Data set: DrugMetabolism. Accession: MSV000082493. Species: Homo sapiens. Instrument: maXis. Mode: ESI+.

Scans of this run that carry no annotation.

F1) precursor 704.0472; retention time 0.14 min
80.9461 2
427.0062 3
445.2491 2
518.8433 4
520.0878 3
593.4338 4
602.0347 2
623.0304 3
643.9058 3
644.0132 100
645.0129 14
666.7723 4
683.1376 3

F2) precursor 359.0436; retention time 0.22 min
96.9214 11
98.9204 3
112.8931 3
114.8913 5
138.0531 6
160.0319 2
191.0754 3
199.9954 6
204.0214 6
257.0555 4
269.0493 27
271.0598 6
287.0602 6
301.0382 13
311.0142 3
315.0538 4
341.0210 2
359.0429 100

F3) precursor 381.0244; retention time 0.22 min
80.9477 16
82.9412 5
138.9062 11
140.9055 6
196.8640 7
198.8617 5
199.9886 10
203.0530 100
204.0543 6
207.0122 9
208.8918 5
254.8221 8
256.9871 5
262.9171 5
280.8434 6
323.0157 6
338.0361 5
381.0216 47

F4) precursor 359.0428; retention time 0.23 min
82.9492 2
131.9993 4
134.0105 3
160.0324 2
175.0426 2
199.9906 10
204.0226 13
225.0190 3
226.0046 4
255.0348 7
269.0468 30
270.0477 2
287.0642 3
301.0361 12
313.0386 5
315.0602 7
347.8795 2
359.0430 100

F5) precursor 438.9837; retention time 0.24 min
80.9470 18
82.9440 6
196.8587 5
196.9835 6
198.8605 8
199.9897 4
222.8880 11
256.8202 9
258.9814 5
263.0115 7
278.8399 4
305.9857 3
344.9894 4
381.0249 33
399.0041 6
403.0081 100
404.0101 8
405.0060 7

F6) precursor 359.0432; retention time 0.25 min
126.9738 2
132.0031 1
135.0060 1
178.0933 1
199.9911 8
204.0219 7
205.0247 1
252.9140 1
255.0313 3
269.0476 29
270.0521 2
283.0200 1
287.0619 5
301.0367 7
315.0581 4
316.0564 1
341.0303 1
359.0442 100

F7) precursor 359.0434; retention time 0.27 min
90.8617 2
138.0519 3
191.0419 4
199.9886 15
204.0231 4
228.0113 2
229.0546 3
243.0353 2
255.0284 8
256.0394 2
257.0473 5
269.0470 30
283.0295 2
287.0616 4
301.0388 5
315.0572 5
339.0367 3
359.0445 100

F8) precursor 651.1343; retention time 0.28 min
182.0431 3
203.0530 3
269.0488 3
315.0794 100
316.0816 14
337.0637 2
359.0441 71
360.0439 9
361.0222 2
403.0067 7
651.1317 26

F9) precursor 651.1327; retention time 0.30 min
269.0466 5
315.0793 100
316.0830 13
337.0663 4
359.0428 64
360.0445 11
651.1351 26

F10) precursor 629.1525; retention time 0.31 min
315.0787 13
337.0616 100
338.0639 15
339.0655 4
629.1512 9

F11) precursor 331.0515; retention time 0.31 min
127.9957 4
150.9318 3
170.0119 3
172.0246 3
174.0424 3
179.0494 4
195.0387 3
199.0711 7
210.9256 3
225.0563 4
243.0661 6
269.0470 10
287.0578 16
288.0545 4
289.0306 3
305.0604 12
311.0945 3
331.0518 100

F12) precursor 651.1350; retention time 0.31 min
199.9942 2
269.0482 5
315.0793 100
316.0837 11
337.0608 4
354.0424 2
356.0346 2
357.0273 3
359.0441 75
360.0480 8
438.9836 2
651.1358 24

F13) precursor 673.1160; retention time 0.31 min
199.9895 3
247.0668 3
255.0388 3
293.1097 4
315.0784 47
316.0812 11
331.0543 10
337.0615 65
338.0639 10
349.0496 3
375.0052 3
376.0182 5
379.0056 5
381.0234 27
403.0071 3
582.0149 3
670.0719 3
673.1142 100

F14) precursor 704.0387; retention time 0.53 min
86.0961 12
175.1183 8
376.7748 4
460.9594 6
501.4874 5
520.6914 3
532.7271 4
535.9467 4
570.8535 6
576.9347 5
644.0088 100
644.8958 3
644.9833 6
645.0148 9
647.0094 6
684.2654 5

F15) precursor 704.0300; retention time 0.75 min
80.9486 2
349.9685 3
499.9879 2
504.9147 3
605.9378 2
643.6323 2
643.8804 3
643.9293 3
644.0106 100
645.0123 13
646.0162 3
658.7834 2

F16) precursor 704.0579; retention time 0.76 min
214.9109 5
368.8366 4
374.8872 3
502.9608 7
541.4086 4
544.8312 4
553.0993 4
558.7357 3
592.9789 5
604.8436 5
624.9307 4
626.0110 5
643.9441 3
644.0151 100
645.0220 25
648.1448 3
676.8757 5
685.9878 3

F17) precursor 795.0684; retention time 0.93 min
171.0988 12
175.0323 8
175.0533 10
247.9369 8
334.8806 8
487.8715 9
533.1479 10
642.6836 8
644.0109 100
644.0847 11
644.4537 9
644.9451 9
645.0251 17
656.9706 8
658.9774 13
662.8594 8
731.9782 13
778.0411 8

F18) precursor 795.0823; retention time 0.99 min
175.0344 10
175.0548 8
527.9239 7
611.0512 8
620.8940 4
622.0343 5
643.9336 8
644.0106 100
644.9983 22
650.9090 5
654.3145 5
665.7981 5
702.9323 6
706.9056 10
708.8122 6
713.9784 10
718.7375 5
746.8892 5

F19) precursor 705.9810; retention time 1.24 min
404.9073 3
514.8058 3
542.7716 4
559.8644 3
572.9204 2
584.8339 4
590.0543 4
602.0084 4
622.8431 3
633.7723 3
643.8978 3
644.0150 100
644.7511 3
645.0168 16
646.0146 13
648.5301 2
649.1547 4
677.9794 3

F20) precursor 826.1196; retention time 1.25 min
160.0306 7
185.0064 6
188.0678 10
190.8143 5
200.9064 8
205.0986 23
331.0031 6
333.9442 5
367.0833 6
399.9845 9
482.9399 5
519.9832 5
622.0310 100
622.8994 7
623.0245 10
644.0068 12
644.0556 7
645.0135 5

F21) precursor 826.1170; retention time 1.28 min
175.0333 4
188.0755 15
189.0790 7
205.0987 31
206.0946 3
250.0741 4
269.9374 4
441.0030 4
455.9841 3
503.9729 4
539.9995 5
541.0087 3
573.0767 5
622.0316 100
623.0447 14
686.5075 4
695.1536 4
716.9415 3

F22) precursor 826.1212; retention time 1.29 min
118.0686 3
188.0695 20
203.0496 3
205.0590 3
205.0981 29
331.9462 3
391.9805 3
421.0652 4
532.1116 4
540.0140 4
592.9050 3
621.8997 3
621.9590 4
622.0276 100
623.0140 8
644.0299 5
645.0140 3
763.8221 4

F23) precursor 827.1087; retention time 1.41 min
188.0713 22
189.0706 4
191.0694 6
205.0646 6
205.0981 27
227.9245 4
327.0413 4
413.9837 3
423.0135 4
434.9781 4
444.9176 5
479.1165 4
621.9645 4
622.0295 100
623.0320 19
644.0161 5
705.9807 3
817.1484 4

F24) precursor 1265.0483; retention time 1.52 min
158.9660 5
483.9813 7
620.3478 14
644.0114 100
645.0103 7
668.9346 8
866.7500 8
879.3298 8
896.2739 6
986.0367 9
1068.5785 7
1093.5419 9
1110.8428 12
1114.6119 6
1123.5593 7
1208.9803 7
1211.6719 6
1257.6160 6

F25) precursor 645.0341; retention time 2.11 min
226.9461 65
299.9747 67
358.9962 70
393.7245 77
393.7979 47
394.8682 42
414.9739 100
430.8275 44
432.8416 70
439.2479 70
441.8667 74
444.0402 65
476.7843 74
532.9157 44
548.9323 58
571.0340 44
582.8759 65
584.2727 77

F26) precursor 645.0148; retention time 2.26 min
130.9776 28
232.9856 61
274.0936 23
314.9584 24
376.9638 17
396.8195 24
406.9556 14
434.8451 29
450.8831 20
469.9177 28
474.7652 100
509.0544 26
516.2726 21
516.8175 25
533.9384 15
564.1038 23
564.9570 22
645.0181 70

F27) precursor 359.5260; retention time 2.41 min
120.0809 100
121.0872 14
157.1077 10
158.0912 14
165.1168 7
171.0742 8
175.1178 22
184.1073 30
192.1127 12
193.0915 8
210.1212 35
211.1184 7
240.1352 9
254.1509 10
297.6816 9
322.1895 28
329.6718 19
337.0170 8

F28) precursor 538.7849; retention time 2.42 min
212.8951 6
258.1052 7
297.1268 7
334.9712 7
361.0932 7
368.1054 6
381.7788 8
418.9402 8
420.2362 7
424.2259 8
461.2301 7
470.8436 9
499.2802 6
512.9442 7
535.9569 8
536.2907 17
536.6055 11
538.7799 100

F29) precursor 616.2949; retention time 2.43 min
225.9277 29
320.1194 27
351.9615 38
393.9805 35
415.9770 32
457.9758 29
466.8206 27
478.7770 29
514.9096 27
540.0118 73
540.0773 27
554.5956 36
556.7554 30
556.8387 27
608.3353 50
610.6288 37
610.9702 28
616.2915 100

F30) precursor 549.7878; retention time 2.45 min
110.0741 17
130.0934 5
138.0723 4
159.0889 6
175.1207 6
226.1572 5
271.1724 8
296.1463 8
297.1612 5
306.1186 13
307.1124 5
322.0793 5
324.1494 11
339.1276 4
401.2896 4
435.1744 5
540.7803 7
549.7878 100

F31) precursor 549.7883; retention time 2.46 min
110.0709 11
111.0759 3
159.0899 5
175.1198 6
231.1353 4
271.0293 4
278.8917 3
296.1409 6
306.1191 7
324.1395 10
383.1855 4
424.9641 3
444.8505 4
472.7500 6
472.9744 4
493.9772 3
542.6565 3
549.7867 100

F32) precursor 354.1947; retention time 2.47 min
116.0701 7
120.0804 100
155.0804 10
157.1105 14
158.0912 13
167.0826 11
175.1214 18
207.1082 7
210.1209 32
254.1623 28
255.1677 8
272.0328 7
293.0122 13
294.0117 13
300.0207 8
314.9766 7
322.1894 27
348.1909 8

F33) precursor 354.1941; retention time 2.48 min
120.0802 100
157.0939 18
158.1083 14
167.1163 17
175.1183 29
194.1318 10
195.1163 15
210.1221 22
217.1314 12
234.0085 16
237.1297 12
254.1598 20
255.1516 11
255.1756 8
305.1550 11
308.6648 8
322.1865 38
348.1914 22

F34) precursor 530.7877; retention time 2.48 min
155.0793 7
157.1064 21
175.1276 11
176.1199 9
183.1517 8
284.9550 8
293.0122 9
332.6583 9
337.1730 8
350.8561 9
357.1327 8
455.2515 9
458.9877 8
471.2348 8
485.2581 8
490.9440 8
513.0928 7
530.7885 100

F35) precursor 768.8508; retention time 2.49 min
153.0633 10
187.0706 25
244.0933 8
274.1084 8
342.1106 8
358.1233 9
445.2612 12
446.2436 11
460.1643 9
574.2466 8
574.2914 17
645.3326 44
646.3324 18
721.1864 8
758.4174 25
759.8434 16
765.7208 8
768.8488 100

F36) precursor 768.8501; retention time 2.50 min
176.1238 3
187.0725 8
256.0894 5
274.1047 8
445.2532 6
460.1651 7
574.2975 10
575.3030 4
628.3072 3
645.3307 16
646.3307 3
647.3522 3
675.8199 3
758.4197 7
759.4280 3
759.8439 5
760.3406 4
768.8505 100

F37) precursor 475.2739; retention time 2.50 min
86.0949 23
115.0829 9
126.0554 10
157.1273 20
175.1225 9
183.1471 16
185.1331 16
212.1511 10
297.8876 11
310.6812 14
336.9254 11
344.2982 11
357.7251 22
358.2272 10
369.8212 11
413.8955 100
414.2318 46
420.2639 15

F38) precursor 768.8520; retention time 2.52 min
203.0636 10
268.1336 7
274.1008 10
325.1559 5
433.1709 7
445.2512 20
446.1555 6
632.3135 8
646.3406 14
676.3115 8
716.3817 6
738.1190 6
758.4189 11
759.4599 6
759.8529 7
760.9667 7
761.2665 7
768.8528 100

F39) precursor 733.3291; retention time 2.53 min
136.0733 22
185.0582 10
214.0901 10
239.1012 18
382.1659 14
440.1743 14
446.1560 10
497.2049 14
498.1843 10
550.1889 10
593.6213 13
622.7855 11
634.7441 17
645.3376 17
707.0577 10
720.1714 10
724.8236 16
733.3271 100

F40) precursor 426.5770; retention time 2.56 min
110.0688 100
120.0791 58
129.1074 35
180.1139 26
191.0817 28
195.0860 23
203.1122 30
226.1542 23
238.8705 36
247.0869 31
268.1517 26
295.1286 23
340.2100 73
350.1449 34
350.2220 35
362.9397 33
393.8924 30
401.1871 29

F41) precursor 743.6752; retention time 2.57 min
240.1342 17
241.1424 8
363.1001 8
382.1656 8
479.1833 7
497.1950 16
500.2718 8
572.2652 14
578.3131 9
578.8082 8
619.2586 9
680.3495 15
719.3687 8
728.6735 8
737.3697 8
737.6868 9
738.3332 12
743.6736 100

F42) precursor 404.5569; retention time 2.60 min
86.0958 41
110.0724 28
130.0644 41
159.0779 42
166.0604 22
173.1289 71
175.1193 42
201.1203 47
234.1216 75
251.1541 72
261.1212 24
271.1753 69
277.1697 31
288.1989 60
318.1436 33
331.1690 25
353.6731 39
401.2885 100

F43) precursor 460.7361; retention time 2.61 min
121.0853 7
139.0860 6
166.0906 9
214.9153 7
217.0186 12
253.0698 6
263.1382 100
264.1109 7
264.1410 16
284.9557 7
320.6636 14
355.1573 6
355.1842 8
355.9911 6
378.2027 7
392.8208 7
451.7363 7
460.7391 9

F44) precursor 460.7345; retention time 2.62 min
200.1019 6
263.1389 100
268.1269 7
269.1455 7
307.1762 12
321.1731 6
329.6637 6
350.2112 6
351.1592 7
355.1919 19
364.1978 10
364.7010 13
369.1304 6
369.1954 10
378.1972 20
424.2340 11
451.7312 10
452.7250 7

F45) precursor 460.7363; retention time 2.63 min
98.0582 11
166.0848 11
177.0982 10
184.1077 13
263.1395 100
264.1426 17
274.9711 10
286.1595 12
305.1647 11
307.1524 10
329.6654 17
330.1688 10
346.8688 10
364.1944 10
369.6954 15
394.0009 9
418.2624 11
458.2448 11

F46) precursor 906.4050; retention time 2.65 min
185.1308 17
212.0416 9
226.1183 16
244.1336 9
286.1828 9
334.1883 10
358.1408 14
375.1697 100
376.1743 29
401.1995 13
532.2336 10
621.2292 10
701.7218 9
757.3400 10
774.7827 13
888.4180 12
892.4280 10
906.4005 81

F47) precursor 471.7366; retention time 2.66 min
86.0965 100
132.1017 59
133.1058 14
157.1308 5
173.1290 5
201.1185 7
208.0163 5
245.1836 24
288.1256 6
296.1455 15
324.1406 11
327.1480 6
332.2094 8
341.1417 6
346.9851 6
383.1776 11
397.6770 9
453.2036 11

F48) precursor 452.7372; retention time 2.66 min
115.0846 8
125.0336 9
166.0923 9
178.1044 8
246.1264 9
263.1407 100
264.1470 23
347.1985 7
350.1691 14
356.2041 8
358.1394 7
361.1904 21
370.1962 17
370.7026 11
375.1632 8
424.2737 7
435.3303 10
452.7400 42

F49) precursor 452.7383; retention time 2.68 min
120.0791 11
185.0898 13
209.1308 8
254.1638 20
263.1405 100
264.1426 33
279.1615 9
285.1703 9
312.6756 15
321.6698 11
323.0486 10
351.1747 9
370.1923 12
370.7071 23
435.3211 9
440.2400 9
443.7298 13
452.7348 12

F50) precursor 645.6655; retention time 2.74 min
129.1011 5
164.0309 6
199.1078 6
216.0928 10
240.1360 11
254.1009 5
298.1497 8
339.1962 7
342.7065 8
389.2452 5
432.9566 6
473.8496 6
607.3309 12
637.7230 6
638.1097 7
638.3230 9
642.8398 7
644.0150 100

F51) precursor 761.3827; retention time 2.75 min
135.0013 7
145.0487 7
201.1232 14
263.1460 9
320.1426 8
389.1828 13
434.2045 100
435.2145 32
436.2338 7
437.2711 6
443.7188 7
617.2949 9
676.6663 13
693.1018 8
695.9694 6
696.9475 9
744.3400 8
761.3877 43

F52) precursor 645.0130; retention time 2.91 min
372.8744 71
398.9659 74
410.9469 76
418.8537 47
446.9985 76
486.8807 97
514.9393 71
516.9946 97
519.0751 47
538.8884 87
559.8701 66
561.0979 92
582.6669 58
583.8961 61
601.9869 74
613.2965 100
622.8643 63
642.1586 53

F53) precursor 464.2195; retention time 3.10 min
82.9473 8
109.1022 8
132.0775 8
135.1147 9
200.9878 8
225.1043 11
258.9274 8
267.1089 8
288.1572 21
289.1604 10
297.1231 35
306.2019 9
319.2579 7
368.2247 8
420.9969 7
425.9673 7
430.2963 13
464.2175 100

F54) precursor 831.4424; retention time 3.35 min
185.1620 9
187.1447 24
188.1464 9
240.1011 9
245.1292 9
247.1450 21
328.2243 16
343.2078 100
344.2029 18
360.2289 11
376.1804 14
427.2952 9
445.2735 9
530.2693 9
571.0772 9
572.3006 9
644.0117 10
788.5992 10

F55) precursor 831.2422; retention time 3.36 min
187.1469 30
213.1595 16
215.1398 34
216.1417 12
217.1315 13
220.1154 12
272.1703 17
277.1106 18
282.2412 12
328.2218 16
343.2113 100
344.2092 23
358.1945 12
359.1851 12
427.2897 14
788.7965 13
821.0230 14
831.2342 12

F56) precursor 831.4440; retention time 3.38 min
187.1388 17
194.0810 11
215.1395 27
258.1094 10
277.1169 18
328.2281 12
343.2089 100
344.2028 15
386.7922 12
399.3125 15
427.2905 13
462.2721 11
467.7511 10
667.1578 9
774.8871 10
798.5694 17
801.9369 10
831.4339 22

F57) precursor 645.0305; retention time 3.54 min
193.0147 79
231.1025 100
255.1049 84
271.0149 82
271.1026 87
299.1320 89
345.0991 79
419.1209 74
448.8310 76
464.8717 84
472.8479 89
491.5983 79
492.1169 74
504.9689 82
554.9824 74
584.1980 74
606.9763 87
625.0289 87

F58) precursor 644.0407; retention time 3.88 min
80.9494 67
299.1445 75
312.9872 83
315.2159 71
351.1751 67
374.8938 69
411.1785 67
424.8560 98
461.2515 60
470.2874 100
502.7564 60
523.8461 83
524.8118 58
537.7837 69
547.3122 77
554.8025 60
583.2385 62
602.0010 67

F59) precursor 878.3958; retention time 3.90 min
159.0873 5
257.1434 8
308.1256 100
309.1312 37
326.1331 15
327.1342 9
367.2758 5
437.2826 6
455.3188 5
564.1976 5
593.2566 38
644.0071 7
716.7708 5
740.7965 5
754.6746 8
832.9956 5
835.0296 6
836.4359 5

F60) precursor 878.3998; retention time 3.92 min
164.9149 4
305.9518 5
308.1261 100
309.1252 11
326.1354 14
375.0615 4
389.8108 4
508.8121 4
585.0187 4
593.2667 14
594.2651 5
633.9718 4
690.3487 4
760.7838 4
794.6146 5
814.8831 5
840.1909 7
847.6968 7

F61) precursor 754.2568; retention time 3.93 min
82.9446 10
286.1303 25
299.1378 100
335.1280 11
342.1744 12
391.1175 9
396.9073 10
440.1112 14
450.1159 39
451.0579 10
468.1362 16
561.2819 10
572.9883 11
584.2636 93
585.2735 28
586.2719 21
661.1012 10
708.8366 12

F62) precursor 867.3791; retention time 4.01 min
136.0734 10
172.1037 13
217.1337 11
419.3011 11
438.1950 9
439.1999 10
453.1640 100
454.1728 55
461.6948 13
544.0593 11
565.2577 12
640.7563 11
696.8237 13
734.3871 17
735.5646 12
779.0136 15
781.7544 11
818.8481 11

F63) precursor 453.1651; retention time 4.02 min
141.0105 8
223.0434 7
251.1688 10
262.9280 8
289.9956 8
321.1353 10
364.9323 9
374.2721 11
374.9123 8
375.1761 12
397.9433 11
407.1753 9
411.2446 9
414.3138 9
419.2729 8
437.0890 7
437.2573 9
453.1660 100

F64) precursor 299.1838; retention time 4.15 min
113.0554 7
149.0654 9
215.9052 11
231.8609 8
239.1142 7
253.1308 5
253.1735 6
253.2129 12
265.1747 6
299.1873 100

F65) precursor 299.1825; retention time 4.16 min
167.1083 7
223.2146 5
226.0232 11
239.1972 5
251.2331 8
253.1783 10
261.0949 11
279.2307 6
282.2751 6
291.7556 8
299.1815 100

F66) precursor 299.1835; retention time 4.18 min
222.8007 5
238.8837 7
239.1919 11
253.1775 26
265.1818 10
299.1795 100

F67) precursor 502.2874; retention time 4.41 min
195.0042 8
263.1938 8
279.2729 7
288.9185 8
325.1836 13
336.2313 7
351.2195 9
353.2751 7
359.2440 12
362.2644 8
428.2766 7
430.3431 10
431.2848 9
458.6619 8
459.2459 100
460.2501 13
463.1989 9
485.4820 9

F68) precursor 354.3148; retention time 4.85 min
77.0073 10
87.0264 11
96.0885 16
97.0443 13
113.0824 18
117.0686 15
129.0718 11
131.0891 21
135.0819 11
211.2398 11
231.1458 12
295.2867 13
313.2896 20
331.3040 100
332.3096 14
349.3306 14
352.1913 16
352.2511 11

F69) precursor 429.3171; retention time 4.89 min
125.0203 8
161.0552 5
204.9407 6
247.2412 5
265.1819 6
271.1700 10
291.1922 8
294.2389 7
312.3016 6
371.1181 6
376.3304 8
379.8564 5
404.7713 6
408.1623 5
408.3710 5
409.2789 4
427.3687 7
429.3188 100

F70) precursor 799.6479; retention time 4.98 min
184.0733 100
185.0772 27
222.9430 7
258.9804 7
324.2584 7
382.3258 11
398.7320 9
416.7964 8
450.3187 8
499.1609 9
503.3332 7
505.3130 7
554.3370 11
597.3784 9
612.5594 7
617.7224 7
651.2794 7
697.1014 9

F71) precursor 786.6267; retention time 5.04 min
119.9540 5
184.0724 100
185.0663 4
327.2710 5
346.0105 5
346.2834 4
374.3008 8
381.2342 4
385.1874 4
463.1932 4
477.6856 4
489.3460 4
503.3118 4
506.3197 5
575.1772 4
602.0976 4
669.2267 5
767.0215 5

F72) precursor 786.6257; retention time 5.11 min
109.0551 3
146.1093 3
184.0724 100
208.1783 3
222.9925 3
303.1704 2
319.9913 3
414.2983 4
415.8946 3
425.9555 3
431.1518 3
486.2730 3
524.3606 3
610.4033 3
625.0779 4
706.0857 3
710.4841 3
784.4843 2

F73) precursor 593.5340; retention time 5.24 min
161.1300 6
165.0911 7
253.2330 7
273.0631 8
295.0620 9
314.7646 7
324.2317 7
325.1046 6
405.4479 6
565.9034 6
575.5222 21
577.5234 6
578.5448 8
590.5243 7
591.3179 6
591.4255 6
591.5613 6
593.5286 100

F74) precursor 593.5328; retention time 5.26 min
95.0840 10
106.0528 12
150.8234 11
180.9168 11
184.8876 22
255.2119 10
260.8110 11
279.2352 14
311.2928 12
341.3091 11
359.2534 11
388.8127 16
542.4097 10
543.3080 10
575.5257 51
576.5302 30
591.3891 13
593.5337 100
